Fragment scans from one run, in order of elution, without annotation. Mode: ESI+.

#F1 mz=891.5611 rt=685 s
361.0827 [100]
172.1132 [34]
554.4614 [15]
294.9465 [13]
361.2445 [12]
116.0572 [12]
553.4470 [12]
289.0057 [12]
826.7737 [12]
362.0983 [11]
593.1782 [11]
704.5898 [11]
363.0796 [10]
402.1169 [10]
887.6719 [10]
424.8744 [10]
540.9014 [10]
551.6368 [9]
867.6791 [9]
558.9056 [9]
365.2310 [9]
849.1141 [8]

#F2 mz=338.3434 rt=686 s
172.1153 [100]
116.0524 [25]
173.1191 [16]
99.0809 [4]
211.9255 [4]
273.1059 [4]
115.9244 [3]
138.1363 [3]
167.1004 [3]
117.0564 [3]
230.9487 [3]
118.0463 [3]
251.1109 [3]
174.1136 [3]
216.0361 [3]
153.1299 [3]
184.0733 [3]
288.1504 [3]
323.1736 [3]
74.9824 [3]
198.1855 [3]
150.1279 [3]

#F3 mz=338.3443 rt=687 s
172.1160 [100]
116.0545 [17]
279.2443 [12]
303.3036 [9]
117.0543 [8]
331.2157 [8]
118.0468 [7]
184.0723 [7]
133.9858 [7]
135.0036 [7]
142.1200 [7]
321.3124 [7]
157.1056 [7]
281.1331 [6]
173.1144 [6]
186.0823 [6]
178.0828 [6]
257.8988 [5]
305.2511 [5]
278.2481 [5]
338.3427 [5]
270.9658 [5]

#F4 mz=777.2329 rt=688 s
439.1314 [100]
440.1403 [43]
172.1127 [38]
116.0552 [27]
441.1359 [23]
140.1438 [22]
382.0486 [19]
439.5085 [18]
352.1003 [14]
441.3098 [14]
224.1522 [14]
445.2003 [13]
439.1824 [13]
286.0261 [12]
246.1904 [12]
461.2745 [12]
528.4583 [12]
173.1203 [12]
295.0184 [11]
184.0737 [11]
226.9528 [11]
255.2816 [11]

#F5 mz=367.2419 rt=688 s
367.2367 [100]
365.1407 [10]
161.1297 [8]
147.1175 [6]
144.0888 [5]
121.0693 [5]
310.2119 [5]
193.1911 [5]
203.1755 [5]
135.1169 [5]
177.1571 [5]
194.0412 [5]
284.9130 [4]
116.0499 [4]
235.2359 [4]
355.7506 [4]
153.0708 [4]
218.8828 [4]
321.1126 [4]
172.1179 [4]
261.1722 [4]
353.1578 [4]

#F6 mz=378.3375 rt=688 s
378.3322 [100]
365.7827 [17]
236.0515 [17]
323.7786 [13]
332.2124 [13]
158.9569 [12]
90.9563 [12]
172.1129 [12]
247.1155 [12]
173.0541 [11]
364.3529 [11]
184.0679 [11]
264.8937 [10]
290.0250 [10]
376.1896 [10]
252.8991 [10]
311.1942 [10]
225.0081 [9]
264.2718 [9]
136.9297 [9]
201.0507 [9]
348.9703 [8]

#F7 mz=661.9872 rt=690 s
659.9935 [100]
661.9964 [16]
575.8283 [12]
412.9399 [11]
645.1940 [10]
570.8581 [10]
593.1247 [10]
457.8867 [9]
573.3429 [9]
590.4716 [9]
385.2253 [9]
361.2369 [8]
413.0977 [8]
503.4924 [8]
288.9177 [8]
397.1438 [8]
572.8665 [8]
612.7296 [8]
622.0161 [8]
548.8916 [8]
502.5016 [8]
252.2601 [7]

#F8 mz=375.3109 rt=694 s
366.2662 [100]
172.1131 [96]
349.9711 [90]
311.1907 [87]
288.9406 [78]
351.7907 [78]
365.2722 [77]
197.8886 [75]
303.8722 [71]
293.1822 [68]
329.1905 [65]
304.1880 [64]
236.9023 [58]
313.1985 [45]
373.2502 [42]
281.1230 [36]
352.1114 [36]
265.2793 [33]

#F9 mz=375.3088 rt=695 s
366.7730 [100]
183.1134 [96]
305.0738 [86]
219.2127 [81]
260.8861 [78]
361.2673 [78]
311.1521 [65]
172.1182 [62]
302.8151 [62]
300.8477 [59]
204.0900 [58]
264.2658 [57]
281.9546 [55]
308.9584 [54]
373.0465 [54]
373.2656 [53]
367.1924 [49]
309.8791 [46]
373.4387 [46]
296.0756 [32]

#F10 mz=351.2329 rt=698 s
351.2279 [100]
335.2921 [15]
349.1833 [15]
121.0956 [13]
309.2230 [12]
245.9000 [12]
193.1606 [12]
349.1487 [11]
287.9477 [11]
266.1162 [10]
261.1400 [10]
137.1323 [10]
171.0623 [10]
201.0620 [10]
343.7849 [10]
236.9268 [9]
167.1416 [9]
331.2953 [9]
336.2931 [8]
310.1243 [8]
285.1650 [8]
188.0939 [8]

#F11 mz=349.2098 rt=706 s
349.2090 [100]
309.2184 [37]
184.0793 [20]
272.9810 [17]
327.2314 [16]
283.9029 [14]
347.2426 [14]
311.2364 [14]
130.0278 [13]
270.2227 [13]
116.0509 [13]
271.1756 [13]
288.2451 [13]
259.9484 [12]
192.8870 [12]
135.0059 [11]
265.1076 [11]
318.1312 [11]
217.8829 [11]
328.2344 [11]
250.2445 [10]
310.2240 [10]

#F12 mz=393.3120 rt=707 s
393.3084 [100]
226.2172 [36]
227.2167 [8]
282.2773 [8]
353.2876 [6]
338.9901 [6]
241.0403 [6]
297.1450 [5]
390.2888 [5]
305.2303 [5]
334.2943 [4]
353.2440 [4]
382.9244 [4]
264.2561 [4]
391.2014 [4]
259.9516 [4]
140.8937 [4]
269.2062 [4]
265.8697 [3]
343.1875 [3]
345.2034 [3]
279.2111 [3]

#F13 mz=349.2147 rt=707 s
349.2116 [100]
309.2114 [24]
287.2357 [15]
92.0586 [14]
237.9082 [13]
310.2197 [11]
347.2202 [11]
237.2226 [10]
311.2259 [10]
330.1988 [9]
288.2485 [9]
283.9129 [8]
297.1690 [8]
317.1380 [8]
267.1628 [7]
114.0507 [7]
286.0328 [6]
347.1882 [6]
289.9980 [5]

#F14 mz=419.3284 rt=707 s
350.2118 [100]
282.0114 [99]
349.2149 [88]
264.2690 [76]
354.0486 [76]
381.2827 [73]
417.1995 [70]
211.1527 [63]
349.3274 [62]
165.0334 [60]
254.2556 [57]
309.2139 [57]
415.0332 [56]
351.8987 [55]
375.9080 [51]
184.0734 [47]
308.9865 [47]
361.1993 [45]
205.0122 [44]
336.8608 [43]
332.9275 [42]
415.8287 [40]

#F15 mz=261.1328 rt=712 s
261.1310 [100]
245.2300 [10]
194.1123 [8]
258.2761 [7]
259.2878 [6]
203.1387 [6]
219.0772 [6]
198.9595 [5]
115.9652 [5]
189.0423 [5]
104.9030 [5]
150.1279 [5]
222.1811 [5]
135.1216 [5]
259.0956 [4]
259.0603 [4]

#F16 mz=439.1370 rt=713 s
399.2414 [100]
417.2557 [51]
321.2123 [41]
400.2448 [33]
418.2567 [23]
381.2287 [21]
357.2263 [17]
126.1270 [16]
169.1028 [14]
399.4277 [14]
371.2459 [13]
253.1429 [13]
339.2209 [12]
233.1072 [12]
384.0535 [12]
309.2314 [12]
295.1859 [12]
339.1660 [12]
387.2359 [12]
231.1423 [11]
341.2289 [11]
253.0543 [11]

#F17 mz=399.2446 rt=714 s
399.2399 [100]
357.2313 [17]
339.2150 [16]
321.2082 [15]
356.0359 [12]
337.2717 [10]
368.9983 [10]
230.1207 [9]
367.9936 [9]
338.2172 [9]
381.3020 [8]
353.2550 [8]
340.2626 [8]
381.2188 [8]
382.2354 [8]
369.2201 [8]
186.1284 [8]
334.2614 [8]
389.2552 [8]
227.1296 [7]
358.1834 [7]
177.0087 [7]

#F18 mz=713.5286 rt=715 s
399.2419 [100]
417.2553 [35]
381.2315 [27]
400.2417 [19]
399.1936 [16]
418.2548 [13]
172.1152 [10]
173.1184 [9]
339.2199 [8]
371.2404 [7]
382.2308 [7]
401.2513 [7]
664.5758 [7]
337.2750 [6]
395.2322 [6]
383.2203 [5]
184.0716 [5]
623.0441 [5]
397.2321 [5]
262.9184 [5]
389.2496 [5]
323.2238 [5]

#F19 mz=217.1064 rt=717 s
217.1042 [100]
177.1239 [11]
186.1243 [7]
209.1792 [6]
158.0899 [6]
165.1024 [5]
175.9987 [5]
181.1554 [5]
193.2326 [5]
195.1239 [5]
193.9387 [5]
97.0667 [4]
184.1030 [3]
211.1382 [3]
193.9803 [2]

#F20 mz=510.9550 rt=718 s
347.2943 [100]
347.7957 [46]
356.2947 [32]
366.2685 [27]
328.3200 [21]
310.3123 [19]
367.2713 [18]
509.3104 [16]
336.2657 [15]
369.1999 [14]
355.2769 [13]
354.2700 [13]
330.3325 [11]
384.2805 [11]
385.2784 [11]
383.2437 [10]
211.0312 [9]
350.3174 [9]
357.3026 [9]
404.7912 [9]
337.2569 [8]
141.9445 [8]

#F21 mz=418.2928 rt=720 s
350.3013 [100]
351.3051 [22]
370.2126 [9]
352.3050 [8]
215.1097 [7]
371.2188 [7]
400.3029 [7]
179.0427 [6]
328.3170 [6]
218.9298 [6]
416.1084 [6]
159.0095 [6]
353.1277 [6]
127.1481 [6]
215.0571 [6]
354.2618 [5]
370.2646 [5]
206.1020 [5]
339.2756 [5]
327.2541 [5]
353.2362 [5]
418.2872 [5]

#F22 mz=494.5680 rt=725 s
494.5636 [100]
125.0876 [15]
212.0356 [13]
308.2941 [13]
358.8429 [12]
425.2315 [12]
491.4150 [12]
194.9405 [11]
231.0879 [11]
284.1745 [11]
359.0277 [11]
420.3088 [11]
270.3144 [11]
167.0799 [10]
184.0761 [10]
459.3147 [10]
285.2827 [10]
475.4224 [10]
492.3324 [10]
431.1410 [10]
350.2654 [10]
449.9665 [10]

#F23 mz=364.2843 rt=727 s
364.2803 [100]
194.0939 [17]
174.1318 [12]
157.1380 [10]
323.2273 [10]
156.1397 [10]
286.9254 [10]
327.2291 [9]
175.7876 [9]
184.8923 [9]
341.2030 [9]
226.9587 [9]
135.0013 [8]
303.2307 [8]
158.9644 [7]
174.1108 [7]
173.1196 [7]
299.0622 [7]
105.0702 [6]
362.1643 [6]
192.9201 [6]
172.1117 [6]

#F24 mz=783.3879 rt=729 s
184.0723 [100]
783.3822 [61]
423.1553 [61]
116.0526 [52]
156.1372 [50]
172.1171 [43]
425.1544 [36]
471.1048 [30]
638.5438 [19]
779.5496 [17]
442.1402 [17]
426.1541 [16]
407.9606 [14]
441.1797 [14]
495.5663 [14]
353.1017 [14]
365.1777 [14]
690.7598 [13]
469.3279 [13]
216.9204 [12]
157.1405 [12]
146.9867 [12]

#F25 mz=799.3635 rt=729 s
439.1306 [100]
172.1148 [49]
441.1285 [46]
184.0725 [45]
440.1338 [34]
116.0552 [23]
285.0310 [17]
443.1133 [16]
442.1308 [11]
173.1220 [8]
330.9151 [8]
174.1171 [8]
339.4115 [8]
475.3095 [7]
437.0134 [7]
434.9875 [7]
440.8982 [7]
384.0634 [7]
619.1458 [7]
659.5846 [7]
592.8632 [7]
632.9288 [7]

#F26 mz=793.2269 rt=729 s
184.0744 [100]
432.9933 [52]
434.9927 [39]
172.1126 [38]
627.2408 [27]
790.6315 [25]
124.9986 [21]
185.0738 [18]
473.1002 [18]
789.6250 [17]
471.1055 [16]
268.9548 [14]
629.2326 [13]
294.1678 [13]
116.0554 [12]
383.2119 [12]
120.9840 [12]
430.9302 [12]
465.2967 [12]
414.9200 [12]
369.3004 [12]
668.4772 [11]

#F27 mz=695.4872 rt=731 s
383.2163 [100]
172.1146 [93]
116.0526 [37]
385.2146 [26]
384.2262 [23]
335.2517 [15]
184.0742 [14]
692.5621 [11]
217.8975 [11]
439.1362 [10]
572.6284 [9]
173.1169 [9]
337.0324 [9]
174.1120 [9]
327.0347 [8]
350.3004 [8]
386.1048 [8]
172.8316 [8]
338.8910 [8]
367.1541 [8]
424.9892 [8]
500.1577 [8]

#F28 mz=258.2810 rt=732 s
258.2777 [100]
134.9996 [37]
234.9429 [29]
175.0338 [27]
256.3000 [26]
217.1549 [24]
215.2704 [13]

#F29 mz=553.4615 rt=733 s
553.4569 [100]
264.2660 [37]
536.5063 [28]
282.2822 [23]
551.3566 [20]
550.6219 [17]
191.9898 [15]
468.0742 [14]
493.3299 [13]
546.9214 [13]
537.5127 [13]
338.3418 [13]
506.4873 [13]
408.1457 [12]
173.0804 [12]
298.3572 [12]
348.8998 [12]
239.0884 [12]
348.0328 [12]
151.9133 [12]
226.9408 [12]
129.9711 [11]

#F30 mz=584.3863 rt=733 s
282.2809 [100]
564.5342 [64]
584.3777 [55]
283.2826 [33]
565.5460 [29]
300.2918 [27]
582.5361 [27]
301.2825 [19]
471.0585 [16]
302.3037 [14]
566.5313 [14]
317.8934 [13]
524.7637 [12]
566.6682 [12]
581.3386 [12]
239.2362 [12]
248.0331 [12]
302.1817 [12]
244.9741 [11]
438.3446 [11]
516.9290 [11]
354.2883 [11]

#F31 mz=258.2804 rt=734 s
258.2809 [100]
167.0748 [54]
256.2651 [33]
158.1150 [23]

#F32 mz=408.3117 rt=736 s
250.1774 [100]
221.1739 [94]
236.1598 [30]
222.1778 [29]
251.1777 [23]
362.2990 [22]
266.1704 [22]
406.2931 [21]
150.0918 [20]
267.1721 [13]
164.1041 [13]
178.1182 [13]
220.1651 [11]
184.0721 [10]
252.1800 [10]
192.1414 [10]
394.1550 [9]
137.0810 [9]
124.0391 [9]
321.1767 [9]
122.0611 [9]
108.0448 [8]

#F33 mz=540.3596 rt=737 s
540.3548 [100]
537.5719 [19]
250.1794 [18]
200.9490 [17]
135.0002 [15]
538.5478 [13]
512.3911 [12]
320.8736 [11]
299.0449 [11]
266.1746 [10]
331.0851 [10]
455.1772 [10]
151.1122 [9]
226.9436 [8]
501.3690 [8]
200.9744 [8]
299.1757 [8]
335.2626 [8]
341.0853 [8]
497.3792 [8]
311.3010 [7]
380.1331 [7]

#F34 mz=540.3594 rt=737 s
540.3527 [100]
520.5006 [20]
498.4859 [19]
382.2938 [16]
371.8290 [15]
435.2584 [15]
374.8746 [15]
538.5140 [15]
538.5804 [14]
311.2996 [14]
282.2755 [14]
508.2733 [14]
134.9990 [14]
538.6250 [14]
138.0662 [13]
408.2341 [13]
200.9521 [13]
397.3741 [13]
130.1550 [12]
537.5803 [12]
244.9803 [12]
264.2723 [12]

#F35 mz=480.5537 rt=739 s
439.1318 [100]
480.5528 [45]
441.1277 [34]
440.1344 [19]
442.1264 [16]
172.1149 [15]
116.0561 [15]
443.1411 [11]
477.3189 [10]
285.0207 [9]
188.0776 [9]
478.4328 [8]
140.1429 [8]
195.1296 [8]
166.0218 [8]
205.0929 [8]
295.0229 [7]
117.0522 [7]
204.0872 [7]
176.1071 [7]
200.9520 [7]
423.7719 [7]

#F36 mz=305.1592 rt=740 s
305.1552 [100]
107.9663 [9]
303.2066 [7]
223.8663 [7]
193.9277 [6]
219.9294 [6]
303.1443 [5]

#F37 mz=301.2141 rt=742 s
301.2115 [100]
258.2501 [20]
91.0512 [9]
152.1537 [8]
220.2097 [8]
276.2651 [8]
259.1563 [8]
203.1074 [7]
157.0981 [7]
240.2334 [7]
257.2532 [7]
239.1468 [6]
260.0734 [6]
118.0857 [6]
258.1417 [6]
259.2542 [5]
299.1517 [5]
258.2815 [5]
129.9870 [5]
111.0841 [5]

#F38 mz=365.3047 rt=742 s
365.3018 [100]
185.0872 [17]
363.2547 [16]
147.1122 [12]
151.1514 [12]
307.2013 [11]
309.2207 [11]
184.0760 [11]
317.2300 [11]
181.1553 [10]
264.2657 [10]
265.2793 [10]
169.9864 [10]
135.1169 [9]
187.1452 [9]
215.1798 [9]
301.2240 [8]
349.1971 [8]
162.1418 [8]
300.0025 [8]
266.2786 [8]
184.8924 [7]

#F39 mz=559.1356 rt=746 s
559.1288 [100]
173.0789 [42]
520.5063 [16]
270.9713 [16]
352.8923 [16]
447.8370 [16]
557.4373 [15]
150.1230 [14]
196.1106 [13]
455.3141 [13]
420.8801 [13]
298.2781 [13]
307.1629 [13]
262.0768 [12]
214.1272 [12]
218.9181 [12]
174.0833 [12]
188.0830 [12]
501.3290 [12]
474.3988 [11]
557.3541 [11]
515.4050 [11]

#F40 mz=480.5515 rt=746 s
439.1328 [100]
441.1297 [69]
480.5482 [38]
440.1351 [22]
442.1329 [17]
116.0513 [14]
234.0387 [11]
252.0464 [10]
172.1169 [10]
285.0261 [8]
441.1866 [6]
118.0533 [6]
198.0958 [6]
162.0354 [5]
210.9214 [5]
297.0214 [5]
226.9437 [5]
198.0370 [5]
180.0455 [5]
204.0847 [5]
141.1465 [5]
287.0265 [5]

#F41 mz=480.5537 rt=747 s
439.1325 [100]
441.1290 [49]
440.1331 [33]
480.5480 [32]
172.1165 [17]
285.0226 [14]
140.1431 [12]
116.0519 [11]
424.1357 [9]
234.0348 [8]
442.1378 [7]
477.4380 [6]
443.1213 [6]
242.2902 [6]
439.3076 [5]
190.0396 [5]
457.3293 [5]
243.9628 [5]
140.1788 [5]
286.0394 [5]
98.1028 [4]
180.0482 [4]

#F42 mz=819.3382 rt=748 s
184.0736 [100]
441.1322 [78]
439.1320 [53]
172.1156 [39]
440.1337 [20]
815.6949 [18]
817.6765 [15]
442.1371 [15]
116.0522 [14]
443.1258 [13]
185.0762 [11]
173.1160 [9]
125.0004 [8]
117.0550 [7]
186.0793 [6]
140.1401 [5]
384.0627 [5]
444.1204 [5]
104.1055 [4]
413.2354 [4]
285.0276 [4]
474.9582 [4]

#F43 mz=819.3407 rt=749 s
184.0735 [100]
441.1307 [81]
439.1302 [53]
172.1159 [33]
440.1340 [26]
817.6783 [20]
442.1333 [19]
443.1293 [17]
185.0776 [17]
173.1198 [13]
816.6987 [9]
815.6887 [9]
140.1443 [8]
382.0584 [8]
116.0514 [7]
473.1073 [7]
124.9997 [7]
186.0753 [6]
287.0287 [6]
384.0575 [6]
444.1299 [6]
135.0105 [5]

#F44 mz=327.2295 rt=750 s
327.2262 [100]
286.3065 [12]
163.1494 [9]
136.1205 [9]
222.8876 [8]
312.2237 [7]
265.2534 [7]
153.1397 [7]
300.1715 [7]
95.0848 [7]
317.1450 [7]
283.2560 [7]
155.0841 [6]
192.1855 [6]
312.7338 [6]
184.8680 [6]
150.1523 [5]
311.3012 [5]
284.2919 [5]
287.3132 [5]
116.0509 [5]
325.1372 [5]

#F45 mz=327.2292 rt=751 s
327.2273 [100]
135.1169 [9]
209.1878 [9]
285.2779 [9]
248.2479 [8]
175.1522 [8]
224.2147 [8]
123.1232 [8]
171.1378 [7]
265.2566 [7]
312.2307 [7]
325.3022 [7]
286.3087 [7]
266.2493 [6]
284.2851 [5]
325.2053 [5]
198.0034 [5]
267.2537 [5]
164.1575 [5]

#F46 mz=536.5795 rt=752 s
536.5763 [100]
284.2941 [20]
335.2481 [13]
395.3571 [12]
258.2408 [12]
534.4065 [12]
354.3781 [12]
282.2745 [11]
309.1017 [11]
496.3240 [11]
329.1651 [11]
270.3103 [10]
461.2017 [10]
518.5770 [10]
327.2290 [10]
398.9067 [10]
534.5097 [10]
348.2828 [10]
408.3586 [10]
493.3270 [10]
494.3441 [10]
284.8290 [9]

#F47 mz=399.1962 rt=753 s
172.1156 [100]
116.0536 [16]
399.1960 [12]
173.1194 [12]
264.2650 [5]
174.1139 [4]
377.9946 [4]
380.2498 [4]
233.1875 [4]
144.1057 [3]
218.9595 [3]
326.9737 [3]
379.2415 [3]
286.2180 [3]
367.0171 [3]
184.0788 [3]
99.0295 [3]
183.0461 [2]
396.2681 [2]
135.0777 [2]
237.1844 [2]
266.2690 [2]

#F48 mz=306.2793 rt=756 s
306.2766 [100]
189.0915 [3]
212.7840 [3]
218.0004 [3]
281.1932 [2]
216.8706 [2]
250.1532 [2]
304.1464 [2]
175.0470 [2]
302.2855 [1]

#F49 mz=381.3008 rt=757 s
381.2968 [100]
135.1169 [9]
195.0656 [9]
109.1013 [8]
362.7858 [8]
213.0482 [8]
260.1923 [8]
265.2729 [7]
204.0928 [7]
264.2820 [7]
284.2920 [7]
172.1091 [7]
339.1848 [7]
340.1012 [7]
119.0827 [6]
157.0133 [6]
194.9906 [6]
203.1387 [6]
247.0123 [6]
152.1096 [5]
379.7919 [5]
378.6990 [5]

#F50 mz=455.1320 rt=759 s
415.1886 [100]
416.1936 [26]
417.1789 [21]
172.1130 [18]
128.1435 [16]
452.5144 [16]
173.1143 [15]
453.5190 [13]
184.0760 [10]
244.0807 [10]
271.1786 [10]
107.0830 [10]
135.0822 [10]
190.9157 [9]
439.2781 [9]
285.2288 [9]
453.2909 [9]
156.1342 [9]
452.4217 [8]
311.3100 [8]
204.0842 [8]
230.1116 [8]

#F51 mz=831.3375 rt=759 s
439.1317 [100]
441.1296 [63]
172.1149 [50]
184.0745 [30]
440.1353 [25]
116.0531 [17]
442.1323 [14]
173.1203 [8]
393.2096 [8]
415.1945 [8]
542.4818 [7]
652.5892 [6]
776.5840 [6]
382.0619 [6]
140.1424 [6]
455.1155 [6]
418.1815 [5]
443.1296 [5]
285.0199 [5]
650.5729 [5]
442.8768 [5]
438.4917 [4]

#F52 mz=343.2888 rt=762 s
184.0728 [100]
264.2678 [34]
275.2716 [30]
325.3078 [26]
124.9996 [23]
293.2812 [17]
104.1115 [16]
153.1298 [14]
294.2870 [14]
239.2407 [14]
329.1794 [13]
269.2530 [13]
78.0637 [12]
326.3033 [12]
105.0334 [11]
121.1043 [11]
341.1989 [11]
341.3903 [11]
107.0850 [10]
163.1442 [10]
166.0651 [10]
185.1548 [10]

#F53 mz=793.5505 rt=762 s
725.5590 [100]
542.4875 [71]
793.5454 [50]
447.3524 [40]
666.4818 [35]
543.4912 [32]
726.5615 [31]
184.0742 [26]
667.4910 [25]
448.3550 [23]
791.6274 [18]
790.6346 [16]
727.5750 [16]
206.0277 [13]
520.5067 [12]
315.2373 [11]
427.2731 [11]
389.9620 [11]
428.2033 [10]
727.5396 [10]
503.5055 [10]
431.2852 [10]

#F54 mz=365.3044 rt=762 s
365.3010 [100]
197.1363 [5]
161.1323 [5]
125.0031 [5]
298.3126 [5]
273.2639 [5]
167.9892 [5]
158.1025 [5]
158.9607 [4]
184.0734 [4]
160.1208 [4]
187.1535 [4]
191.1744 [4]
147.1146 [4]
173.1354 [4]
117.0672 [4]
131.0807 [4]
227.1777 [4]
191.0038 [4]
201.1648 [4]
264.2626 [4]
149.0570 [4]

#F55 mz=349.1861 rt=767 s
264.2686 [100]
184.0728 [87]
349.1823 [51]
256.2660 [20]
98.9866 [15]
124.1035 [14]
180.1791 [13]
311.2470 [13]
347.3033 [12]
125.0077 [12]
167.9970 [12]
243.1243 [11]
265.2762 [11]
264.3079 [10]
302.2094 [10]
331.2991 [10]
306.2778 [8]
307.2678 [8]
177.1095 [6]
210.2197 [6]
307.6970 [6]

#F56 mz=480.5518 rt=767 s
480.5486 [100]
439.1237 [22]
440.1340 [20]
478.4401 [20]
478.2516 [16]
203.0990 [13]
371.3803 [13]
382.3406 [12]
308.9620 [12]
119.0849 [12]
290.2252 [12]
377.2753 [11]
301.9846 [11]
135.0060 [11]
228.2318 [11]
422.3433 [11]
181.1019 [10]
442.3162 [10]
226.9438 [10]
275.8989 [10]
364.8699 [10]
310.0509 [10]

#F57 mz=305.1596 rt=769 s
305.1571 [100]
228.0333 [8]
204.0900 [8]
167.9608 [6]

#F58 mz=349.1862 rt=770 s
184.0730 [100]
264.2690 [69]
349.1843 [63]
98.9859 [15]
239.2330 [13]
249.2914 [13]
123.1144 [13]
257.1866 [12]
212.9030 [12]
256.2586 [12]
343.2885 [12]
124.9963 [11]
236.2289 [11]
240.2375 [10]
313.1704 [10]
265.2807 [9]
327.0599 [9]
104.1115 [9]
164.1168 [9]
257.2727 [9]
167.9918 [8]
247.2469 [8]

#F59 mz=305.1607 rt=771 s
305.1570 [100]
267.1498 [13]
135.0800 [7]

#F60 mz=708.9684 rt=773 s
184.0740 [100]
708.9656 [35]
705.5794 [35]
186.0766 [28]
185.0758 [26]
706.5792 [21]
173.0803 [14]
707.3648 [11]
565.5594 [11]
239.2328 [10]
703.5656 [10]
163.1520 [10]
707.4313 [9]
352.9410 [9]
667.4742 [9]
704.5738 [8]
355.2029 [7]
401.2634 [7]
705.9959 [7]
356.3377 [7]
501.3247 [7]
588.4329 [7]

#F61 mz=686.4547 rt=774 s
686.4517 [100]
226.9469 [27]
130.1619 [12]
612.4693 [12]
150.1253 [11]
136.1113 [11]
379.3115 [11]
422.3394 [10]
581.5885 [10]
172.1131 [10]
563.8242 [10]
271.1790 [10]
598.8829 [10]
339.2798 [9]
678.0827 [9]
350.2545 [9]
378.3044 [9]
639.1581 [9]
646.5756 [9]
648.5406 [9]
266.2529 [8]
280.8998 [8]

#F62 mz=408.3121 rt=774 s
172.1163 [100]
204.0892 [48]
408.3095 [41]
184.0749 [27]
264.2686 [12]
116.0535 [12]
205.0926 [12]
173.1175 [8]
135.0017 [7]
117.0522 [6]
174.1110 [5]
187.1482 [5]
327.2546 [4]
184.9765 [4]
128.1444 [4]
342.2777 [4]
365.2998 [4]
369.8020 [4]
206.0909 [3]
271.2118 [3]
103.0119 [3]
212.9845 [3]

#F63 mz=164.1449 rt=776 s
164.1460 [100]
135.1063 [59]
134.0993 [36]
149.1214 [34]
120.0818 [14]
148.1137 [14]
133.0766 [9]
107.0739 [8]
136.1078 [8]
150.1198 [8]
122.0955 [8]
96.0801 [7]
150.0808 [6]
121.0795 [5]
136.1708 [5]

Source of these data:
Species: Streptococcus gordonii
MS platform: maXis
Material: biofilm extract
Dataset: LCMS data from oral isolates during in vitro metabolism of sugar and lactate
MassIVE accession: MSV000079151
